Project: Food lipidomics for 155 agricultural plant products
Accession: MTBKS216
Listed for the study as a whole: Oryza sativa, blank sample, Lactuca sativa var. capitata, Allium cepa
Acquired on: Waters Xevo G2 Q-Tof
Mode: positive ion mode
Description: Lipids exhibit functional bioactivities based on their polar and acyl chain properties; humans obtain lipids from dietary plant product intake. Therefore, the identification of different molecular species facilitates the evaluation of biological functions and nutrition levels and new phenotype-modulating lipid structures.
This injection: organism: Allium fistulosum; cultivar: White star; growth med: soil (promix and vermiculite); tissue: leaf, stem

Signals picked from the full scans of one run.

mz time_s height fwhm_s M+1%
692.6459 350 3.6e2 9 -
845.6053 350 3.3e2 29 -
697.4762 350 3.1e2 7 -
369.3506 351 1.6e3 6 -
640.5941 351 1.3e3 7 -
954.7589 351 9.9e2 8 -
835.6282 351 7.7e2 7 -
971.6288 351 7.7e2 5 -
885.5480 351 6.1e2 24 -
802.6225 351 5.3e2 7 -
811.6098 351 5.0e2 9 -
836.6721 351 4.2e2 9 -
551.4427 351 3.8e2 8 -
803.6456 351 3.5e2 6 -
761.5987 351 3.0e2 11 -
687.6673 351 2.9e2 7 -
697.6534 354 8.9e2 7 -
780.5359 354 8.6e2 15 -
551.4173 354 7.8e2 8 -
688.6195 354 7.2e2 10 -
907.5232 354 5.7e2 8 -
573.5444 354 5.7e2 8 -
170.1257 354 5.0e2 22 -
813.6682 354 4.5e2 6 -
781.5585 354 4.5e2 17 -
1162.5543 354 4.0e2 10 -
696.6345 356 1.2e3 9 -
869.7035 356 8.1e2 8 60
535.4247 356 6.2e2 17 -
858.6223 356 4.6e2 17 -
909.5273 356 4.0e2 23 -
1195.8800 356 3.9e2 7 -
980.7690 358 1.5e3 9 -
465.4646 358 1.3e3 11 -
799.6267 358 9.3e2 16 -
585.4883 358 8.9e2 7 -
997.7949 358 7.8e2 7 -
1003.7920 358 5.2e2 14 -
687.6387 360 1.1e3 13 -
1160.5307 360 8.5e2 19 -
